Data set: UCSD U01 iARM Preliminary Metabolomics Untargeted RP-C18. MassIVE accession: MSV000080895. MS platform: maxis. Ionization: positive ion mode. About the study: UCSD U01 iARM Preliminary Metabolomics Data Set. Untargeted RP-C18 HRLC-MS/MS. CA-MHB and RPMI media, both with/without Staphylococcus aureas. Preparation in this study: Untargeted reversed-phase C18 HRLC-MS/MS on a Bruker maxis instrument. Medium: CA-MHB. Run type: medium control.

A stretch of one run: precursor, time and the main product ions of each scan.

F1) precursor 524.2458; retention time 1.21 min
       M/Z  INTENSITY
   91.0568          3
  107.0552          3
  136.0773          3
  157.0760          3
  158.1492          4
  201.9938          3
  233.1274         11
  244.1630          5
  261.1220         22
  264.1316        100
  265.1360         29
  266.1380          3
  283.1056          4
  307.1205          3
  335.0858          3
  341.2143          6
  342.2238          4
  351.2252          3

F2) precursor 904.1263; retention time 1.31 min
       M/Z  INTENSITY
  149.8781          3
  249.1745          3
  283.1039         64
  284.1056          9
  298.1138         15
  301.1121          4
  413.1617          3
  461.0340          4
  497.2658          3
  539.1522          3
  550.0038          5
  554.9602          3
  581.5283          3
  609.1100          3
  644.0097        100
  645.0145          7
  646.0101          7
  648.1308          3

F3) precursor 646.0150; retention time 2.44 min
       M/Z  INTENSITY
  171.0827          9
  181.0951          7
  228.9516          7
  283.0746          7
  291.0838          7
  322.0512          8
  329.1895          8
  358.1299         12
  410.9060          7
  430.2365          9
  436.6721          8
  463.0806          9
  498.7651          7
  529.9508          8
  547.2321          7
  550.1936          7
  552.2027          9
  644.0079        100

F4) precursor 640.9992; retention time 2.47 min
       M/Z  INTENSITY
  134.0163         30
  193.9554         27
  209.9445         28
  284.0789         31
  313.0222         29
  335.0002         26
  344.1064         27
  385.0999         29
  436.2030         26
  439.1391         26
  493.1695         30
  494.2119         27
  515.1329         27
  546.1960         35
  568.1760         34
  582.0338         36
  602.0204        100
  603.0269         47

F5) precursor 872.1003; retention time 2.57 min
       M/Z  INTENSITY
  130.0853          4
  251.0816         31
  251.1152          6
  253.0934          3
  291.3655          4
  381.7135          3
  492.5517          3
  496.9335          4
  515.1781          4
  518.3912          4
  570.0233          3
  594.2189          4
  609.0169          4
  644.0088        100
  645.0123         16
  661.4786          4
  784.1800          3
  816.0830          4

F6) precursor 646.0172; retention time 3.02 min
       M/Z  INTENSITY
  136.9200          8
  167.1176          9
  226.1242         11
  248.1402          8
  341.0529          8
  404.1806          8
  423.0260          9
  445.7964          9
  474.8808          9
  487.0439         10
  491.4673         11
  512.7448          8
  563.1295          9
  581.9268          8
  620.1796          9
  644.0091        100
  644.1277         10
  646.0097         11

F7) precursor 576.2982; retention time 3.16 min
       M/Z  INTENSITY
  110.0733         30
  120.0808         58
  183.1468         28
  216.1003         29
  217.1177        100
  226.1166         21
  229.1525         37
  235.1202         39
  240.1353         21
  245.1269         23
  266.1254         35
  314.1695         81
  331.1566         52
  363.1810         27
  428.2120         60
  429.2151         42
  500.2411         22
  529.2972         22

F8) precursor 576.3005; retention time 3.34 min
       M/Z  INTENSITY
  110.0723         24
  155.0941         31
  166.0597         12
  217.1189        100
  226.1184         19
  235.1170         27
  236.1220         14
  249.0979         15
  259.1327         13
  266.1228         52
  314.1712         70
  315.1740         25
  331.1620         16
  363.1757         30
  428.2124         19
  429.2130         16
  500.2325         16
  573.3118         14

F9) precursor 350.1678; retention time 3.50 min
       M/Z  INTENSITY
  123.0743         20
  125.0622         17
  129.1024         18
  155.0893         19
  196.0821         21
  205.0933         22
  211.1436         22
  229.0292         25
  233.0907         41
  244.1304         19
  244.1651         18
  248.9612         18
  251.0993        100
  255.9190         18
  285.0869         20
  299.0517         19
  329.0765         17
  350.1705         38

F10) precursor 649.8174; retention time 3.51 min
       M/Z  INTENSITY
  101.0718         12
  217.1188         37
  221.1017         17
  235.1269         19
  249.0992         12
  276.0978         13
  285.1024         19
  314.1687        100
  315.1721         23
  349.1623         14
  350.1646         14
  388.1691         26
  388.6722         17
  413.1623         20
  479.2459         14
  524.3100         13
  622.0250         21
  647.2769         15

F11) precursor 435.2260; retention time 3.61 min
       M/Z  INTENSITY
  109.1016         19
  110.0702         37
  124.1101         17
  130.0331         13
  141.1027         18
  152.1065         20
  169.1341        100
  170.1371         15
  179.1221         13
  197.1281         31
  221.1032         25
  233.1317         98
  261.1280         17
  280.1637         14
  298.1774         52
  310.1411         16
  318.1478         24
  363.1742         22

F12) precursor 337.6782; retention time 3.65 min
       M/Z  INTENSITY
   84.0480         18
  119.0488         14
  130.0498         73
  136.0755         63
  137.0765          9
  143.1179         57
  147.0775        100
  162.0903          8
  169.1295         10
  171.1130         11
  188.0777          9
  226.1175         12
  227.1028         32
  233.1272         73
  234.1297         15
  244.1287         97
  245.1292         16
  261.1234         15

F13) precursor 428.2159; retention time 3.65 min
       M/Z  INTENSITY
  104.0541         23
  110.0715        100
  166.0590         20
  183.1488         34
  207.1232         29
  217.1169         35
  221.1022         20
  235.1191         39
  249.0982         24
  259.1031         20
  266.1257         26
  269.1069         58
  302.1434         23
  314.1729         21
  316.1397         21
  363.1775         33
  380.1686         30
  397.1658         52

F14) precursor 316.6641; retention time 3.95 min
       M/Z  INTENSITY
   91.0541         11
  105.0348         13
  110.0716         33
  118.0665         15
  127.0875         13
  129.1006         13
  130.0659         46
  132.0814         20
  142.0684         11
  144.0809         13
  146.0610         52
  149.0585         14
  159.0925         34
  169.0749         16
  170.0597         33
  186.1236         11
  188.0711        100
  205.0963         16

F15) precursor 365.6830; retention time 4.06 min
       M/Z  INTENSITY
   86.1002         20
  110.0726        100
  111.0750         26
  116.0738         21
  119.0565         21
  122.0751         27
  169.1382         27
  173.1288         19
  178.1367         20
  197.1349         22
  216.0952         20
  222.1250         45
  223.1233         26
  244.1666         22
  245.1274         18
  247.1465         17
  273.1099         17
  321.1330         26

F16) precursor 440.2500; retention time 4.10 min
       M/Z  INTENSITY
  104.0552         42
  130.0499         20
  142.1235         55
  147.0765         34
  155.0808         30
  169.1343         40
  173.1242         25
  185.1611         18
  186.1078         19
  211.1461         25
  215.1410         32
  216.1435         23
  227.1048         26
  243.1242         22
  244.1285        100
  265.1273         21
  306.1147         20
  342.1434         65

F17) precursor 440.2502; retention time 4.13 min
       M/Z  INTENSITY
   81.0606         10
  120.0812         13
  130.0512         15
  142.1227         46
  147.0781         26
  169.1335         11
  183.1532         11
  185.1628         11
  197.1265         18
  215.1405         35
  227.1011         13
  244.1291        100
  245.1288         19
  272.1605         11
  323.1615         20
  342.1430         11
  373.1902         13
  391.2307         10

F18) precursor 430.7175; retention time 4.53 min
       M/Z  INTENSITY
  120.0811         45
  155.0818         47
  183.1490         25
  213.0868         16
  217.1331        100
  218.1369         20
  230.1129         43
  240.1721         11
  244.1634         12
  245.1262         22
  252.1356         12
  337.2214         24
  359.2046         75
  360.2069         16
  365.2192         10
  373.2207         12
  399.1990         11
  405.2087         18

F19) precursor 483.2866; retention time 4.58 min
       M/Z  INTENSITY
   86.0978          6
   98.0609          5
  126.0550         10
  167.1174          6
  183.1495         29
  195.1125         10
  211.1448         31
  212.1028          5
  212.1465          7
  215.1385        100
  216.1423         13
  230.1137          8
  294.1802          7
  308.1949         18
  312.1922          9
  391.2322         14
  409.2412          9
  426.2688          8

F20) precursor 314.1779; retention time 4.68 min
       M/Z  INTENSITY
  103.0557          4
  110.0716          4
  120.0817         42
  121.0849          7
  127.0864         11
  148.0765          4
  155.0829         10
  156.0795          4
  158.0989          4
  217.1332        100
  218.1360         17
  223.1486          4
  229.1514          5
  245.1279         44
  246.1320          6
  257.1259          3
  284.1365          6
  302.1471          8

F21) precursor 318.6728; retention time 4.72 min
       M/Z  INTENSITY
   86.0991         15
   91.0557          9
  103.0556         12
  116.0711         33
  119.0484          8
  120.0603          4
  120.0812        100
  121.0846          6
  122.0730          4
  136.0764         41
  137.0825          5
  166.0962          6
  166.1203          4
  183.1498          7
  233.1281         13
  233.1646         16
  238.1247          6
  244.1339          5

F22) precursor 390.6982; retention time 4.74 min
       M/Z  INTENSITY
  143.1185         45
  170.0430         23
  199.1078         45
  217.1325         41
  225.0972         27
  227.1017         39
  229.1162         47
  267.0959         69
  268.0980         19
  285.1212         60
  286.1241         19
  310.1525         26
  338.1765         18
  344.1787         41
  356.1583         23
  366.1607         28
  382.1728        100
  383.1783         23

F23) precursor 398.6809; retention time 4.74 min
       M/Z  INTENSITY
  110.0699         16
  120.0808         18
  222.1027         25
  228.1005         22
  236.1014         19
  262.1246         18
  271.1304         16
  275.1268         16
  284.1328         17
  285.1267         33
  317.1353         28
  319.0967         31
  326.1432        100
  327.1431         18
  340.1371         18
  341.1487         15
  349.1495         21
  378.6817         16

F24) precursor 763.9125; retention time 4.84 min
       M/Z  INTENSITY
  115.0876          9
  173.1286         50
  198.1239          8
  201.1232          8
  215.1387        100
  216.1421         14
  226.1189         41
  229.1545          9
  316.1844         17
  340.1605         42
  341.1638         12
  425.2502         15
  453.2433         28
  653.3603         11
  663.8536         33
  664.3549         15
  664.8596         10
  675.3439          7

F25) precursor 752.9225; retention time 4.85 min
       M/Z  INTENSITY
  173.1285          7
  215.1393        100
  216.1422         10
  226.1185         28
  230.1132          7
  308.1962          8
  316.1852         10
  340.1604         43
  425.2494          9
  453.2438         27
  454.2471          7
  537.3016          8
  620.3363          7
  635.3468          9
  636.3405          7
  638.3488         15
  653.3596         18
  654.3619          8

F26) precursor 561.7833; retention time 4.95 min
       M/Z  INTENSITY
  120.0822          8
  136.0765        100
  137.0792         10
  155.0814         14
  183.1491          8
  213.0861          8
  217.1334         40
  218.1365          8
  230.1133         35
  235.1437         34
  236.1463          6
  245.1285         11
  252.1351          6
  263.1379          7
  337.2207         13
  359.2030          5
  365.2158          8
  527.2935          8

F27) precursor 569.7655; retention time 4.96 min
       M/Z  INTENSITY
  110.0727         12
  136.0757         39
  217.1337          9
  235.1442         10
  394.1927         19
  398.6726         10
  441.2140         87
  441.7154         47
  473.2740         19
  475.7221         17
  512.2495         10
  525.2598        100
  525.7596         60
  526.2615         23
  561.2507         25
  561.7517         16
  562.2534         12
  569.7663         13

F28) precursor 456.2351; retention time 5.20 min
       M/Z  INTENSITY
  110.0722          7
  136.0763        100
  137.0786         12
  154.1606         24
  155.1623          8
  195.0742          7
  195.1507          6
  211.1819         13
  215.1387          7
  229.1518         17
  235.1434         19
  239.1729          6
  292.1247         21
  340.2231          7
  341.2277          7
  393.1895         10
  405.2074         17
  439.1970         11

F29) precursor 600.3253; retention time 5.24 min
       M/Z  INTENSITY
  136.0763         79
  155.0814         84
  183.1489         72
  212.1036         95
  213.0880         35
  215.1009         41
  217.1323         65
  229.1522         43
  232.1285         70
  235.1425         55
  245.1299         75
  252.1338         53
  312.1532         33
  329.1823         78
  337.2217        100
  365.2174         79
  455.2617         38
  583.3213         33

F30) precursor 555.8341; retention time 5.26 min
       M/Z  INTENSITY
  110.0725         38
  116.0714         51
  155.0802         33
  155.1181         71
  183.1133         37
  183.1482         53
  200.1396        100
  201.1241         51
  211.1442         78
  212.1012         41
  223.1559         52
  226.1174         31
  229.1539         67
  252.1326         32
  263.1384         37
  308.2000         31
  399.2022         31
  445.2550         82

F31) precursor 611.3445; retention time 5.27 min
       M/Z  INTENSITY
  110.0730          9
  120.0803         11
  169.1337         23
  183.1486         12
  195.1127         11
  197.1278         39
  201.1245         16
  217.1315         16
  227.1020         12
  245.1134        100
  246.1163         14
  296.1956         23
  342.1794         21
  395.2621         15
  427.2718         13
  455.2628         16
  472.2904         10
  583.3219         15

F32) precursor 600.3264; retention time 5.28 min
       M/Z  INTENSITY
  110.0720         36
  136.0752         48
  155.0828         47
  171.1135        100
  183.1476         49
  199.1056         48
  212.1004         39
  217.1336         67
  227.1038         50
  229.1540         66
  235.1446         49
  245.1269         67
  329.1794         96
  337.2210         65
  344.1817         77
  365.2128         38
  366.2191         35
  399.2060         38

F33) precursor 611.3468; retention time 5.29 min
       M/Z  INTENSITY
  120.0805         17
  169.1328         20
  183.1504         11
  195.1136         12
  197.1293         40
  201.1241         20
  211.1450         12
  217.1343         13
  245.1140        100
  296.1967         27
  297.2002         11
  342.1805         26
  367.2654         13
  395.2646         11
  427.2686         13
  455.2631         20
  492.3158         17
  583.3228         20

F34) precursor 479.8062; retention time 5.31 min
       M/Z  INTENSITY
  110.0723        100
  115.0872         13
  116.0682         21
  171.1128         14
  178.1334         28
  183.1488         18
  210.1376         12
  217.1311         12
  223.1556         20
  224.1551         17
  229.1542         77
  230.1562         15
  251.1468         24
  279.1458         17
  294.1553         16
  407.2375         34
  408.2448         13
  475.3061         17

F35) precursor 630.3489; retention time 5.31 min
       M/Z  INTENSITY
  199.1430         10
  209.1280         22
  211.1454         12
  227.1011         14
  228.1349          9
  229.1539        100
  230.1574         12
  243.1701         24
  253.1548         52
  254.1557         16
  271.1634         32
  341.1838         10
  358.2122         16
  360.1894         18
  384.1936         15
  402.2026         10
  430.7358          9
  455.2621         14

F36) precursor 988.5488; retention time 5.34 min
       M/Z  INTENSITY
  217.1326         20
  235.1437         13
  245.1243         20
  263.1377         14
  328.2253         18
  337.2220         17
  360.1919         18
  365.2162         28
  385.2381          8
  399.2023          9
  482.2947        100
  483.3015         40
  629.3636         10
  661.3292         12
  726.4155         33
  727.4193         23
  889.4769         12
  988.5439         44

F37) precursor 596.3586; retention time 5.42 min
       M/Z  INTENSITY
  116.0710         13
  120.0797         24
  130.0715         13
  147.0768         45
  171.1491         13
  195.1123         14
  197.1298         15
  199.1445         16
  211.1456         14
  217.1334         16
  227.1028         15
  229.1543         40
  244.1288        100
  245.1275         29
  342.1794         20
  441.2479         34
  526.3339         14
  554.3376         17

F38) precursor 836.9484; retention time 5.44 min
       M/Z  INTENSITY
  119.0809         19
  169.1335         17
  195.0795         23
  197.1287         35
  199.1061         29
  227.1017         34
  229.1199         15
  230.1129         98
  244.1307         26
  296.1960         34
  331.1592         39
  332.1663         16
  344.1810        100
  345.1839         15
  395.2644         17
  583.3241         28
  707.4077         24
  725.4199         28

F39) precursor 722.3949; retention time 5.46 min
       M/Z  INTENSITY
  169.1330         37
  171.1154         26
  197.1285         68
  199.1074        100
  227.1021         48
  229.1161         30
  229.1544         39
  244.1290         50
  281.2201         39
  296.1963         60
  298.1741         99
  299.1787         24
  344.1797         86
  369.2481         23
  397.2427         84
  398.2469         23
  496.3117         48
  583.3223         28

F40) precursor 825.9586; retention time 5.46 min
       M/Z  INTENSITY
  183.1503         34
  197.1274         48
  199.1083         49
  227.1024         42
  229.1548         32
  230.1150         46
  235.1437         30
  244.1285         85
  245.1246         31
  296.1929         40
  331.1570         32
  344.1809        100
  360.1855         44
  497.3101         34
  527.2775         40
  583.3203         64
  584.3116         31
  725.4119         54

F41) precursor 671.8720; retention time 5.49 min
       M/Z  INTENSITY
  169.1342         56
  183.1482         12
  195.1109         10
  197.1280        100
  198.1318         28
  199.1081         17
  227.1028         19
  229.1202         10
  245.1236         14
  296.1954         61
  297.1978         19
  344.1805         28
  367.2658          9
  395.2680         14
  474.7476         14
  574.3145          9
  583.3259         11
  584.3226         10

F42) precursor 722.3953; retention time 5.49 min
       M/Z  INTENSITY
  140.1429         28
  147.0775         32
  197.1284         30
  199.1088         24
  211.1406         27
  217.1323         20
  229.1544         35
  244.1304        100
  245.1287         31
  253.2247         61
  281.2203         90
  296.1977         25
  298.1722         35
  344.1763         30
  378.2752         31
  397.2426         28
  477.3355         17
  622.0330         21

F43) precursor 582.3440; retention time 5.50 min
       M/Z  INTENSITY
  110.0727         44
  136.0762         64
  183.1501         34
  211.1431         48
  223.1534         32
  229.1535        100
  230.1585         30
  231.1242         42
  235.1426         42
  236.1474         18
  244.1291         37
  251.1490         20
  263.1379         29
  279.1401         26
  348.2001         22
  360.1949         27
  392.2320         20
  461.2850         29

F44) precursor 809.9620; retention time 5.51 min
       M/Z  INTENSITY
  126.0549          4
  195.1133          4
  197.1277          5
  200.1384          8
  215.1401          3
  228.1323          6
  230.1125          3
  263.1384         47
  264.1406          6
  308.1936          5
  325.1838          4
  360.1907        100
  361.1940         26
  362.1953          4
  538.3019          3
  638.3474         12
  639.3531          4
  764.4292          4

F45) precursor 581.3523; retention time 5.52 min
       M/Z  INTENSITY
  110.0729         30
  136.0753         60
  183.1495         25
  201.1239         24
  211.1451         22
  223.1554         20
  229.1550        100
  230.1567         17
  231.1204         18
  235.1453         32
  251.1501         25
  263.1377         50
  279.1535         14
  348.2036         25
  360.1889         41
  392.2300         17
  461.2855         34
  567.2098         18

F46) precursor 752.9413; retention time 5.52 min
       M/Z  INTENSITY
  211.1443         13
  213.1209          7
  217.1331          8
  229.1543          8
  230.1208          6
  255.1129          7
  263.1375         63
  264.1410         10
  308.1968          7
  324.2303          8
  360.1902        100
  361.1932         21
  409.2420          8
  459.2602          8
  620.3342          7
  622.0289          7
  638.3471          7
  751.4324          9

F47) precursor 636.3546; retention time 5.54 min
       M/Z  INTENSITY
  120.0809         61
  136.0777         30
  166.0868         70
  171.1493        100
  195.1127         36
  199.1054         45
  215.1355         37
  226.1144         42
  227.1016         80
  229.1534         45
  235.1385         30
  245.1283         38
  263.1389         40
  265.1540         31
  342.1786         38
  427.2691         59
  455.2633         38
  583.3239         71

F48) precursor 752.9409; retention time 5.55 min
       M/Z  INTENSITY
  155.0802         10
  169.1296          8
  183.1501          8
  195.1089         12
  197.1286         11
  211.1437         14
  229.1548         16
  230.1110         16
  263.1395         49
  264.1429          8
  296.1953         11
  311.1949         24
  360.1906        100
  361.1933         24
  409.2443          9
  424.2791         15
  523.3484         11
  638.3494          8

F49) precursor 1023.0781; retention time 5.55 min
       M/Z  INTENSITY
  197.1272          5
  203.1014          3
  226.1198          5
  263.1382         25
  264.1400          6
  296.1954          4
  340.1635          6
  360.1900        100
  361.1942         24
  362.1951          8
  409.2446          6
  453.2461          8
  459.2615          4
  522.2659          3
  635.3478          5
  653.3602          9
  654.3676          4
  806.4792          4

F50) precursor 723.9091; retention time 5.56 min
       M/Z  INTENSITY
  116.0718         30
  136.0761         45
  173.1288         17
  183.1479         27
  199.1115         17
  200.1398         16
  211.1454         21
  217.1327        100
  229.1549         31
  235.1440         49
  245.1240         33
  263.1393         29
  337.2217         19
  471.2851         19
  474.2794         16
  502.2733         25
  615.3552         32
  622.0257         16

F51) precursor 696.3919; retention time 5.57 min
       M/Z  INTENSITY
  120.0806         13
  169.1337         10
  195.1131         12
  197.1271         12
  200.1399         46
  215.1397         10
  217.1351         15
  228.1315         12
  245.1136        100
  246.1162          9
  263.1364          9
  342.1798         21
  455.2644         12
  537.3002         10
  583.3243         29
  584.3242         10
  620.3372         11
  638.3497         17

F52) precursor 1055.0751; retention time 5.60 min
       M/Z  INTENSITY
  200.1396         18
  209.0922         12
  229.1358         14
  245.1119        100
  246.1156         12
  325.1860         15
  455.2633         12
  583.3204         48
  584.3218         14
  805.4627         12
  827.4277         33
  828.4249         17
  829.4471         12
  849.4119         18
  866.4840         12
  941.0082         34
  941.5163         43
  942.0177         26

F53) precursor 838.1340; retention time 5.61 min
       M/Z  INTENSITY
  120.0816         12
  217.1311         10
  226.1168         16
  245.1134        100
  246.1154         13
  340.1594         15
  342.1815         12
  453.2444         16
  455.2639         18
  472.2847         10
  583.3259         26
  584.3220         16
  638.3470         12
  653.3613         13
  793.4250          9
  821.4210         14
  827.4307         13
  828.4272          9

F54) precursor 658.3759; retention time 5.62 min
       M/Z  INTENSITY
  148.0586         15
  167.1163         13
  183.1503         26
  195.1127         19
  197.1306         13
  217.1335         30
  245.1134        100
  246.1198         24
  298.1745         12
  308.1935         13
  342.1808         36
  358.2118         15
  455.2630         13
  456.2636         12
  472.2887         15
  583.3193         38
  584.3203         18
  620.3437         14

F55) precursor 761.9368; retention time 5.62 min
       M/Z  INTENSITY
  147.0767         21
  155.0797         15
  169.1337         21
  213.1586         13
  217.1347         14
  226.1172         22
  229.1540         44
  230.1557         16
  244.1295        100
  245.1259         14
  310.2116         27
  325.1866         15
  337.2228         14
  344.1906         20
  360.1891         16
  365.2124         15
  383.2278         31
  384.2328         19

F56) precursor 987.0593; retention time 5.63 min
       M/Z  INTENSITY
  148.0608         11
  217.1323          6
  245.1130        100
  246.1149         12
  314.1829          7
  342.1782          7
  355.1584          8
  472.2806          9
  473.2920          7
  538.3021          6
  581.3337          7
  583.3205         24
  584.3268         11
  638.3514          7
  751.4324          6
  827.4264         21
  828.4310         11
  984.4760          6

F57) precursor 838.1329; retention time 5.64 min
       M/Z  INTENSITY
  120.0801         13
  195.1133         10
  197.1301         11
  226.1193         12
  245.1131        100
  246.1185         17
  340.1602         25
  342.1803         15
  425.2492         14
  453.2493         23
  455.2636         13
  583.3253         33
  584.3257         17
  638.3524         15
  653.3592         20
  821.4183         33
  822.4161         15
  827.4283         16

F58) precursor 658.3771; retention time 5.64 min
       M/Z  INTENSITY
  120.0832         34
  169.1339         34
  183.1500         32
  198.1214         20
  211.1425         30
  217.1325         30
  229.1547         22
  230.1153         27
  233.1645         18
  245.1136        100
  308.1958         29
  342.1808         37
  409.2491         21
  455.2616         22
  472.2865         28
  555.3258         30
  584.3268         19
  638.3522         29

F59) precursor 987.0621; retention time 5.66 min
       M/Z  INTENSITY
  227.1013          8
  229.1543         11
  245.1134        100
  246.1170         18
  342.1826         27
  355.1628          8
  356.1460          8
  373.1711          9
  455.2621         10
  473.2990          8
  583.3213         27
  584.3182         23
  638.3539          9
  740.3545         12
  827.4249         13
  828.4282          9
  984.4775         13
  985.4822         12

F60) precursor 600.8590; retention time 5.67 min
       M/Z  INTENSITY
  110.0724         16
  116.0715         14
  127.0861         20
  136.0755          7
  155.0819         26
  183.1484         15
  195.1499          7
  211.1428         16
  229.1549        100
  232.1634          7
  235.1432         11
  251.1484          8
  261.1330          7
  325.1770          6
  348.2006         13
  383.2229          9
  392.2290         17
  580.3586          7
